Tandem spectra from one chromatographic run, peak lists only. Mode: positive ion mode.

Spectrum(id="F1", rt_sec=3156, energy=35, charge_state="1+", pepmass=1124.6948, ions=[(994.5945, 5), (995.5796, 7), (1065.7112, 57), (1066.6381, 100), (1067.7266, 6), (1105.6342, 12), (1106.6180, 27)])

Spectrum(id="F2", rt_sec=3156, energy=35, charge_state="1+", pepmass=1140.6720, ions=[(1011.6719, 4), (1081.7073, 76), (1082.6293, 100), (1083.5944, 5), (1121.6056, 28), (1122.6531, 43)])

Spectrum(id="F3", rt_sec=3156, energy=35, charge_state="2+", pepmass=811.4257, ions=[(680.0950, 53), (681.0068, 11), (722.4019, 9), (723.0821, 9), (736.6132, 100), (737.4857, 21), (788.1053, 17), (1065.5774, 8), (1164.5096, 16), (1165.5195, 11)])

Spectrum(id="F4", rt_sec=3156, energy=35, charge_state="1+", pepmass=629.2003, ions=[(315.3336, 38), (371.2015, 31), (372.1144, 29), (415.2640, 43), (572.3924, 60), (596.2700, 36), (597.4160, 60), (598.3187, 27), (610.4294, 100), (611.2572, 70)])

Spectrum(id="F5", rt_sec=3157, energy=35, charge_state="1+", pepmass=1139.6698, ions=[(1010.6210, 4), (1081.5830, 100), (1082.6320, 8), (1121.5984, 37)])

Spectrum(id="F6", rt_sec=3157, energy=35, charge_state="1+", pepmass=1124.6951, ions=[(995.6357, 7), (1038.6670, 4), (1065.6703, 36), (1066.6211, 100), (1067.7693, 6), (1105.5679, 8), (1106.6106, 26)])

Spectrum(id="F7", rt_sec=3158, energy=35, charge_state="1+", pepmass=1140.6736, ions=[(1011.6013, 5), (1081.6190, 94), (1082.5966, 100), (1083.6558, 5), (1121.6157, 37), (1122.5992, 41)])

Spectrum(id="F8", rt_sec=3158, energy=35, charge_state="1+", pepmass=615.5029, ions=[(337.3559, 10), (491.4512, 6), (503.5173, 8), (505.3942, 14), (517.4405, 7), (523.5217, 34), (531.3515, 8), (541.4441, 18), (559.5012, 8), (597.5563, 100)])

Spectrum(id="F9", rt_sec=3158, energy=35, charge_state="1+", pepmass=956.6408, ions=[(335.2946, 7), (337.1242, 6), (519.1510, 6), (559.5156, 6), (597.4659, 22), (615.4719, 100), (759.4779, 8), (897.6663, 12), (918.9988, 8), (938.2480, 9)])

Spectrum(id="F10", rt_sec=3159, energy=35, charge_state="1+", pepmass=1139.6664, ions=[(1081.5781, 100), (1082.6449, 10), (1121.5674, 40), (1122.6694, 4)])

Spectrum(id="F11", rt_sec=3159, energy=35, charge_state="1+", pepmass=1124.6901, ions=[(994.5862, 5), (995.6259, 7), (1038.6880, 4), (1065.6721, 67), (1066.6638, 100), (1067.6008, 7), (1105.6379, 15), (1106.6833, 24)])

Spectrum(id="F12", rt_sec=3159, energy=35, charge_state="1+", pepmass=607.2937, ions=[(395.2521, 6), (547.2507, 100), (548.3300, 28), (575.2366, 7)])

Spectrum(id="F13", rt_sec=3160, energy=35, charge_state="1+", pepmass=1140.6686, ions=[(1081.6113, 98), (1082.6097, 100), (1121.6620, 34), (1122.6860, 40)])

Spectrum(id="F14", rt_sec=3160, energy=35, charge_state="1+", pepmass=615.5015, ions=[(335.2518, 6), (337.3975, 8), (339.3604, 5), (503.4680, 6), (505.2888, 11), (523.4890, 26), (531.3736, 7), (541.5575, 18), (545.4365, 10), (597.3975, 100)])

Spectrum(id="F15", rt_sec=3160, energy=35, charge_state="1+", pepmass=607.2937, ions=[(547.2967, 100), (548.2808, 30), (575.2614, 7)])

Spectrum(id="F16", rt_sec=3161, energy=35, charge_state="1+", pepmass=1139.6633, ions=[(1010.5270, 4), (1081.5775, 100), (1082.6277, 6), (1121.5525, 41)])

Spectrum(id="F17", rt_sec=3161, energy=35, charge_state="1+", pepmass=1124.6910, ions=[(995.7129, 7), (1065.5999, 25), (1066.6244, 100), (1067.6704, 7), (1105.6744, 5), (1106.6707, 25)])

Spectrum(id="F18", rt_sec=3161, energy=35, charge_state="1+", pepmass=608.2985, ions=[(448.2681, 6), (547.2952, 100), (548.3319, 47), (549.3622, 7), (575.3098, 7)])

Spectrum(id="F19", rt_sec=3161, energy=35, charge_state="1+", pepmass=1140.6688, ions=[(1011.5750, 5), (1081.5901, 82), (1082.6085, 100), (1083.5734, 5), (1121.5792, 32), (1122.6208, 40)])

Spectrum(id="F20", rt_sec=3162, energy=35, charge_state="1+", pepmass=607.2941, ions=[(547.3267, 100), (548.3363, 28), (575.2789, 6)])

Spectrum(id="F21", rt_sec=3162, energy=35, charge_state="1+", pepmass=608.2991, ions=[(547.3421, 100), (548.3137, 43), (549.2938, 6), (575.2355, 6)])

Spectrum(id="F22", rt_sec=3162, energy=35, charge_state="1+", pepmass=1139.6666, ions=[(1081.5955, 100), (1082.6201, 11), (1121.6189, 39)])

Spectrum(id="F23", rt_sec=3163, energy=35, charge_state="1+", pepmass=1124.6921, ions=[(994.5996, 6), (995.6071, 7), (1065.6765, 77), (1066.6566, 100), (1067.6218, 8), (1105.6617, 18), (1106.6704, 26)])

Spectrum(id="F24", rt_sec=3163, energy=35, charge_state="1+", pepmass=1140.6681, ions=[(1081.6185, 100), (1082.6375, 68), (1121.6224, 36), (1122.5962, 28)])

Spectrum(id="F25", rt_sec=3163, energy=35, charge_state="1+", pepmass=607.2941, ions=[(547.2847, 100), (548.3051, 30), (575.2858, 6)])

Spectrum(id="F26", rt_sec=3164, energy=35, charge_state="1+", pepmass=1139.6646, ions=[(1010.5598, 4), (1081.5906, 100), (1082.5864, 8), (1121.6292, 40), (1122.5800, 5)])

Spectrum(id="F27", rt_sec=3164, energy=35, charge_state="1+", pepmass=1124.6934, ions=[(994.6316, 5), (995.6539, 6), (1065.6228, 67), (1066.6077, 100), (1067.5602, 8), (1105.6864, 16), (1106.6752, 24)])

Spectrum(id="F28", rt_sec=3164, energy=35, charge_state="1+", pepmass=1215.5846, ions=[(456.3049, 11), (527.7164, 37), (635.3367, 13), (778.0471, 17), (778.6882, 17), (886.8143, 13), (962.8514, 40), (987.4775, 9), (1122.6277, 100), (1158.0021, 53)])

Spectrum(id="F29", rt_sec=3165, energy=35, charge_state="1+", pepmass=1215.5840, ions=[(599.1624, 75), (718.0460, 26), (927.2156, 36), (939.8864, 44), (1122.6172, 100), (1136.8943, 49), (1144.0558, 42), (1157.8291, 43), (1160.9819, 14), (1170.4481, 28)])

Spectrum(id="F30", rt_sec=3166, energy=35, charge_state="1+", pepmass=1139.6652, ions=[(1081.5872, 100), (1082.6841, 8), (1121.5994, 39)])

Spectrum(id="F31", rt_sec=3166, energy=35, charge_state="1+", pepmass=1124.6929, ions=[(995.6267, 7), (1065.7833, 36), (1066.6794, 100), (1067.7397, 9), (1105.8464, 8), (1106.7308, 25)])

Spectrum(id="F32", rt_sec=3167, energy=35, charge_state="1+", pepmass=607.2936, ions=[(547.2972, 100), (548.3237, 26), (575.2710, 6)])

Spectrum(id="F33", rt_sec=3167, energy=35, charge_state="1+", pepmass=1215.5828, ions=[(601.0083, 17), (670.8981, 11), (860.9580, 15), (905.4711, 26), (958.7925, 23), (1122.6929, 100), (1157.6091, 19), (1186.8912, 14), (1196.9562, 10), (1198.0015, 13)])

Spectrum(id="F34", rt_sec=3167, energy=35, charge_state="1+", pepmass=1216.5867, ions=[(449.0777, 6), (460.3881, 6), (547.3165, 7), (607.4258, 100), (608.4441, 8), (609.1799, 7), (837.3379, 5)])

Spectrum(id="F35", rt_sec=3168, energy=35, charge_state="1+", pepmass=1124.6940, ions=[(994.5796, 4), (995.6938, 8), (1038.7607, 4), (1065.7993, 64), (1066.6715, 100), (1067.6797, 7), (1096.7079, 4), (1105.7125, 10), (1106.7140, 27)])

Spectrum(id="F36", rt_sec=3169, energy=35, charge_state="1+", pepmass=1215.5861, ions=[(379.8872, 18), (936.4041, 100), (1017.2263, 19), (1021.2656, 36), (1121.6670, 23), (1122.8424, 53), (1179.4822, 44), (1187.9602, 17), (1197.1094, 13), (1197.8408, 40)])

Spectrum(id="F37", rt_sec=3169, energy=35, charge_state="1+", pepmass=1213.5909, ions=[(528.1931, 27), (735.0649, 20), (868.4785, 8), (945.1239, 24), (1103.9156, 44), (1121.6846, 100), (1124.2228, 22), (1150.3273, 45), (1168.4998, 13)])

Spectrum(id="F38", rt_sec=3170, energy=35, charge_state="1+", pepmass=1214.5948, ions=[(525.0383, 8), (605.6024, 15), (694.3912, 14), (917.1602, 11), (982.3484, 29), (1081.6538, 15), (1082.9543, 13), (1121.8794, 100), (1127.3264, 15), (1197.0635, 18)])

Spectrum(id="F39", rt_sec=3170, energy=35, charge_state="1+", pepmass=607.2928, ions=[(547.3365, 100), (548.4026, 28), (575.2874, 5)])

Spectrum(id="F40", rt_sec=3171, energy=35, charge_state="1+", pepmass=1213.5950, ions=[(859.9680, 100), (900.7104, 34), (1121.7743, 55), (1169.1484, 19), (1177.0642, 11), (1180.5878, 48), (1183.3701, 25), (1184.8506, 93), (1185.6008, 12)])

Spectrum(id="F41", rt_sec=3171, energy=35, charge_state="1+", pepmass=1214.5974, ions=[(810.6697, 65), (811.6648, 50), (868.5424, 27), (874.6868, 35), (960.8512, 57), (985.2850, 34), (1121.6146, 43), (1122.8134, 100), (1195.7852, 15), (1196.4197, 54)])

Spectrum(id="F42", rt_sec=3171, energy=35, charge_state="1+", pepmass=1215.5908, ions=[(548.6663, 45), (607.7729, 100), (608.4163, 32), (629.9938, 21), (923.0763, 29), (1122.8394, 67), (1123.8384, 60), (1154.0845, 19), (1196.5601, 48), (1197.6206, 61)])

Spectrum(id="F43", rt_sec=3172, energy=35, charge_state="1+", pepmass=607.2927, ions=[(547.3274, 100), (548.3685, 28), (575.3324, 6)])

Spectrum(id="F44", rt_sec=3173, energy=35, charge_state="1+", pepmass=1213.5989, ions=[(605.4718, 57), (647.6244, 100), (929.6038, 91), (931.7415, 38), (978.4629, 47), (991.6604, 31), (1031.0854, 29), (1139.3147, 91), (1194.9608, 48)])

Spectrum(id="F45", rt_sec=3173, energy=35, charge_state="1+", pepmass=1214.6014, ions=[(767.9595, 65), (884.2181, 19), (1121.8501, 77), (1122.7236, 100), (1123.3547, 24), (1125.9167, 46), (1196.9207, 6)])

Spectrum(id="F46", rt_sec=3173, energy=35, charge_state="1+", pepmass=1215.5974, ions=[(428.9550, 57), (548.5953, 48), (607.1463, 71), (608.4304, 62), (891.6105, 51), (1098.5415, 53), (1123.5090, 74), (1156.6123, 100), (1168.6223, 54), (1186.5388, 53)])

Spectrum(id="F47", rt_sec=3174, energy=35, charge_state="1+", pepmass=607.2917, ions=[(547.3480, 100), (548.3629, 27), (575.2764, 6)])

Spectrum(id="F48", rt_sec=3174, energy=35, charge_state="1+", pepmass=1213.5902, ions=[(594.2926, 20), (779.4861, 17), (929.3947, 54), (1053.5901, 60), (1065.1692, 28), (1121.5106, 100), (1123.0166, 38), (1165.3035, 26), (1181.2449, 98), (1184.8102, 16)])

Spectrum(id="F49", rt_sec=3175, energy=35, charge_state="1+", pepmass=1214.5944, ions=[(609.8943, 21), (655.3076, 8), (880.1987, 64), (1121.6808, 30), (1122.7155, 100), (1156.8748, 50), (1177.5060, 12), (1195.5522, 18)])

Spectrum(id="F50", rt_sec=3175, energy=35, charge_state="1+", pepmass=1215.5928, ions=[(608.4438, 42), (629.3955, 46), (633.1543, 63), (911.4633, 64), (929.5774, 44), (1039.6448, 60), (1123.3674, 100), (1168.6381, 40), (1179.0427, 38), (1180.0421, 50)])

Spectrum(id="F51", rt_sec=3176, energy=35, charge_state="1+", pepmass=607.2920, ions=[(547.3235, 100), (548.3200, 32), (575.3219, 6)])

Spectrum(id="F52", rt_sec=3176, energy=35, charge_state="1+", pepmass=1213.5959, ions=[(643.4637, 85), (802.6402, 100), (823.9547, 65), (898.1198, 44), (1121.6902, 94), (1126.0497, 48), (1154.1160, 36), (1154.9468, 39), (1155.7839, 44), (1180.4697, 50)])

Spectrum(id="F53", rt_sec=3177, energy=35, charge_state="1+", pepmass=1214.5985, ions=[(826.6288, 74), (1122.6534, 100), (1183.7295, 28)])

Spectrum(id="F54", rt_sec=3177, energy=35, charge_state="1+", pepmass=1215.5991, ions=[(569.4915, 12), (609.3384, 11), (764.3184, 17), (810.6868, 29), (812.0748, 36), (1048.4487, 15), (1122.6658, 100), (1147.8162, 13), (1193.6084, 9), (1197.2888, 10)])

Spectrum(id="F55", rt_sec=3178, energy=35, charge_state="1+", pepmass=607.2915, ions=[(547.3098, 100), (548.2853, 29), (575.2898, 7)])

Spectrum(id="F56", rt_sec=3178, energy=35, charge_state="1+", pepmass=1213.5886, ions=[(605.0601, 10), (849.0233, 19), (1013.1721, 26), (1059.1442, 22), (1121.7042, 100), (1155.6398, 9), (1156.2723, 32)])

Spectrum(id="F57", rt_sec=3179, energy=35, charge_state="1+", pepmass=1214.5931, ions=[(433.0994, 25), (1082.5896, 35), (1122.1389, 16), (1123.1362, 48), (1156.4954, 71), (1160.8385, 28), (1196.3179, 100)])

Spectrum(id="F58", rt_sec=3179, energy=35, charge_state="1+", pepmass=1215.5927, ions=[(462.3507, 12), (607.6811, 15), (608.4697, 15), (631.3583, 44), (745.6475, 13), (811.6514, 100), (812.6046, 49), (1065.6415, 31), (1122.8179, 37), (1123.9814, 13)])

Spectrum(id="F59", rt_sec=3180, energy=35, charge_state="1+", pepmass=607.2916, ions=[(547.3141, 100), (548.3191, 29), (575.2613, 5)])

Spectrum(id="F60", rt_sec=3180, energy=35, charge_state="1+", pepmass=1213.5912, ions=[(479.9878, 11), (727.6403, 24), (810.7235, 100), (944.0897, 17), (1077.4441, 11), (1093.6667, 15), (1121.8550, 31), (1137.0507, 9), (1170.7114, 11), (1181.3396, 13)])

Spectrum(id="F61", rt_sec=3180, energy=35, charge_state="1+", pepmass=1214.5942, ions=[(727.7057, 13), (857.6254, 13), (880.5262, 27), (928.7235, 40), (1095.0415, 27), (1121.7195, 95), (1122.5822, 100), (1156.6023, 61), (1182.6499, 48)])

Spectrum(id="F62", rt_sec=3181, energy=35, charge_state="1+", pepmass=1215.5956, ions=[(405.7710, 27), (628.9646, 16), (811.0610, 24), (812.0814, 100), (834.0377, 13), (978.4137, 15), (1122.6138, 22), (1125.4539, 17), (1155.1602, 10), (1195.6694, 13)])

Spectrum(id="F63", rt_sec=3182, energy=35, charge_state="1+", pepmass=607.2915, ions=[(547.2819, 100), (548.3339, 28), (575.2712, 7)])

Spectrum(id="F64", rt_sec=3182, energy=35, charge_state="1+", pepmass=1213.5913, ions=[(810.9595, 72), (898.8888, 72), (1004.5312, 32), (1007.4128, 39), (1024.7649, 26), (1057.6113, 43), (1121.7183, 100), (1154.5835, 39), (1155.7257, 23), (1181.4126, 57)])

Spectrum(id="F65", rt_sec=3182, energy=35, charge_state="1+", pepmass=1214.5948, ions=[(443.1970, 25), (933.7495, 100), (1115.5518, 31), (1122.7854, 97), (1150.4465, 49)])

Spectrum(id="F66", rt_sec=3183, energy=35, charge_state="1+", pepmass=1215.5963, ions=[(460.4023, 14), (607.5797, 13), (608.2745, 33), (626.3635, 18), (812.3500, 100), (829.7635, 22), (1003.6862, 14), (1122.9891, 32), (1123.9202, 14), (1198.0154, 15)])

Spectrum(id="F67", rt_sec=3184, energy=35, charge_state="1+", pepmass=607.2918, ions=[(547.2975, 100), (548.3213, 27), (575.2527, 6)])

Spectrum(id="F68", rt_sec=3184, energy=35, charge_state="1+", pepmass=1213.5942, ions=[(445.9954, 67), (605.9239, 69), (606.5374, 76), (810.3903, 100), (943.4696, 29), (1060.6263, 35), (1155.7615, 37), (1181.7866, 23), (1186.7622, 26), (1196.1243, 65)])

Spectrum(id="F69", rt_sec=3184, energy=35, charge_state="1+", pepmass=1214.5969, ions=[(870.9633, 27), (1093.3972, 100), (1122.8711, 82), (1154.6132, 32), (1156.5173, 50), (1167.9183, 34), (1198.5183, 8)])

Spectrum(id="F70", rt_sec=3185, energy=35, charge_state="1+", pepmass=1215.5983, ions=[(607.6284, 100), (608.2536, 65), (811.8328, 65), (966.8981, 41), (1121.8972, 83), (1122.7058, 31), (1155.2156, 64), (1167.5277, 87), (1179.1766, 54), (1196.7938, 45)])

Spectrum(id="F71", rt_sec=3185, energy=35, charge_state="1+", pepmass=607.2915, ions=[(547.3158, 100), (548.3560, 30), (575.3268, 6)])

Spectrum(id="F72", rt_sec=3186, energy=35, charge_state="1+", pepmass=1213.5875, ions=[(587.3386, 71), (618.4199, 51), (623.1743, 38), (891.6316, 36), (1121.3405, 100), (1154.7021, 38), (1195.9624, 27)])

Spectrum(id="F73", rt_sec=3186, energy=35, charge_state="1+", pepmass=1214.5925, ions=[(760.5933, 20), (962.9098, 11), (1038.7041, 16), (1122.0012, 24), (1156.5652, 100), (1157.7308, 25), (1196.0017, 23)])

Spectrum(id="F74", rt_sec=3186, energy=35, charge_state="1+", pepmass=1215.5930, ions=[(459.2057, 45), (585.8019, 29), (607.5076, 73), (608.3911, 100), (645.6327, 34), (812.1190, 33), (1094.6270, 29), (1098.4617, 47), (1124.0242, 38), (1156.8254, 68)])

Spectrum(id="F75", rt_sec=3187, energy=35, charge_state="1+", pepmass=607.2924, ions=[(547.3626, 100), (548.3269, 27), (575.3096, 5)])

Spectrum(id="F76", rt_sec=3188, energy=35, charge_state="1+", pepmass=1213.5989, ions=[(665.4705, 39), (823.4067, 30), (1025.5966, 24), (1120.9355, 25), (1121.7671, 64), (1175.4570, 37), (1177.8282, 100), (1181.4412, 16)])

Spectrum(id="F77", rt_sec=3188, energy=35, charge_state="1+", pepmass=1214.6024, ions=[(601.6951, 71), (602.3402, 48), (606.3605, 23), (936.4156, 14), (1008.5684, 54), (1103.7341, 10), (1121.3689, 65), (1151.5266, 29), (1155.9265, 100), (1197.0212, 68)])

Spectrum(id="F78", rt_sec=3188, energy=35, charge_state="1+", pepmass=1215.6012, ions=[(488.8621, 17), (607.5145, 35), (608.2961, 100), (822.9747, 39), (1068.6508, 22), (1077.5615, 12), (1120.8906, 29), (1123.9677, 17), (1170.7405, 26), (1177.0448, 11)])

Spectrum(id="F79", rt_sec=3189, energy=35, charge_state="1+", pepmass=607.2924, ions=[(547.2766, 100), (548.3026, 32), (575.2967, 7)])

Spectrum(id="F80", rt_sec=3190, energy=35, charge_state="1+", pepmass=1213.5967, ions=[(611.6531, 36), (824.4841, 63), (833.4026, 13), (1010.8394, 15), (1121.6910, 100), (1139.1089, 12), (1150.5432, 31), (1155.5092, 29), (1180.8337, 45), (1195.6830, 20)])

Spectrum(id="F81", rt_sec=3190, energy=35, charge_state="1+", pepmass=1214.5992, ions=[(607.4031, 14), (811.2542, 100), (943.7000, 14), (968.9534, 21), (1121.3335, 13), (1122.4052, 52), (1124.2622, 12), (1137.2952, 20), (1181.9675, 19), (1197.0275, 12)])

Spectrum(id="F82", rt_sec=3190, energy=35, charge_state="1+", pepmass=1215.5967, ions=[(445.1317, 31), (497.1838, 26), (519.4883, 11), (607.2354, 16), (608.4980, 97), (811.7587, 100), (1122.6581, 21), (1123.6536, 50), (1140.3098, 21), (1186.8247, 43)])

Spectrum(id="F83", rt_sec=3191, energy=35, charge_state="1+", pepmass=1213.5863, ions=[(605.0936, 30), (976.0386, 22), (1018.1992, 36), (1027.4568, 26), (1077.6753, 60), (1081.6748, 27), (1093.8113, 33), (1121.8409, 100), (1148.9343, 26), (1154.7086, 54)])

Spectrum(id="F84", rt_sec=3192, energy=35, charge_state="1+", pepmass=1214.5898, ions=[(609.1358, 30), (753.3885, 60), (883.7277, 54), (990.3734, 48), (1095.5778, 100), (1122.8287, 75), (1142.1051, 34), (1157.1809, 42), (1182.7205, 44), (1196.6780, 59)])

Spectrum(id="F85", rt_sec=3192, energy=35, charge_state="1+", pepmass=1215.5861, ions=[(547.1975, 34), (548.4359, 44), (607.0428, 53), (607.6619, 89), (608.3915, 67), (811.7709, 100), (826.2830, 38), (1013.8126, 26), (1122.6229, 40), (1150.0078, 29)])

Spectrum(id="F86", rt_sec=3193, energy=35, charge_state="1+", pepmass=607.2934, ions=[(547.3159, 100), (548.2733, 29), (575.3137, 6)])

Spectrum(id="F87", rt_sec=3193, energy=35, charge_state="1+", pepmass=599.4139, ions=[(221.2320, 13), (233.2204, 5), (364.2973, 5), (377.3766, 6), (441.3708, 7), (489.3429, 6), (493.2990, 5), (507.3467, 100), (563.4726, 8), (581.4427, 30)])

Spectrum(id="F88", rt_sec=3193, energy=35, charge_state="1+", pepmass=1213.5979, ions=[(690.1677, 30), (726.4973, 40), (846.6481, 27), (1121.4148, 76), (1122.0709, 24), (1141.8971, 15), (1152.6096, 16), (1154.9124, 37), (1177.1963, 17), (1194.8513, 100)])

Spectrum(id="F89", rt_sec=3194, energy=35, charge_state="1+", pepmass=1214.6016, ions=[(675.9131, 100), (1001.4160, 52), (1121.5437, 52), (1122.7063, 7), (1155.5566, 12), (1173.0479, 4), (1196.7090, 47)])

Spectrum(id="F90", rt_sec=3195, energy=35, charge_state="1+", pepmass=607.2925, ions=[(547.3278, 100), (548.2831, 28), (575.2750, 6)])

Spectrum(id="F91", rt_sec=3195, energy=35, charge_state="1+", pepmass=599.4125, ions=[(209.2231, 5), (221.1428, 12), (281.1758, 8), (377.1476, 5), (391.3779, 5), (441.3930, 6), (489.4807, 4), (507.3665, 100), (563.4749, 7), (581.4034, 26)])

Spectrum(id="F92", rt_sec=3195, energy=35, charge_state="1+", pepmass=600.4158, ions=[(221.1830, 15), (281.2656, 6), (364.1880, 7), (377.2085, 7), (441.2484, 8), (507.3560, 100), (508.4045, 28), (563.3456, 6), (581.3417, 43), (582.3698, 16)])

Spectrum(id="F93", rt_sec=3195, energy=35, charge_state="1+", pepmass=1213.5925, ions=[(622.2581, 21), (726.5647, 40), (812.6992, 37), (825.7852, 100), (836.0172, 24), (882.6957, 43), (1093.6792, 48), (1121.7159, 88), (1185.5448, 44), (1195.6136, 17)])

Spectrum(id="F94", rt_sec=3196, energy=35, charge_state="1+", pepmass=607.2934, ions=[(547.3554, 100), (548.3635, 26), (575.2899, 5)])

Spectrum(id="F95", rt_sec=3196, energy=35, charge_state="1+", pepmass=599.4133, ions=[(207.2643, 6), (221.2085, 14), (281.1945, 8), (364.2852, 4), (377.2870, 5), (441.3643, 4), (489.4590, 5), (507.3547, 100), (563.4064, 6), (581.4262, 25)])

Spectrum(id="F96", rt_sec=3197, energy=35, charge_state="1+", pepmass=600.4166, ions=[(207.1502, 6), (209.1947, 6), (221.1037, 17), (390.9790, 6), (441.3789, 7), (507.3924, 100), (508.3414, 44), (563.3214, 10), (581.3538, 53), (582.4167, 19)])

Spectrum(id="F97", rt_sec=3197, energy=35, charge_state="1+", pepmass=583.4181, ions=[(221.2296, 14), (375.3043, 5), (377.2970, 5), (399.3074, 6), (425.3218, 12), (477.3036, 5), (491.3362, 100), (565.4349, 26)])

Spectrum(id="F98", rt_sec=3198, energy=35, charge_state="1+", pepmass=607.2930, ions=[(547.2913, 100), (548.3658, 27), (575.3180, 6)])

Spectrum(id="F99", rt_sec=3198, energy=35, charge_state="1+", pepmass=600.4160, ions=[(221.2170, 14), (281.1939, 7), (364.2752, 8), (441.2614, 7), (493.3476, 7), (507.3388, 100), (508.4081, 56), (563.3840, 10), (581.3610, 54), (582.4134, 23)])

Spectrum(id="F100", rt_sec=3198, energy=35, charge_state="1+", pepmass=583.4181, ions=[(221.1531, 12), (377.2418, 4), (385.4015, 5), (399.3320, 8), (425.4367, 12), (477.4263, 4), (491.3428, 100), (565.3829, 21)])

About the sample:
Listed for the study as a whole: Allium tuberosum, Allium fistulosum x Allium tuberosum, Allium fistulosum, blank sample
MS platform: LTQ-FT (Thermo Fisher Scientific)
Run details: cultivar: Nakamidori; tissue: leaf; organism: Allium fistulosum x Allium tuberosum
Dataset: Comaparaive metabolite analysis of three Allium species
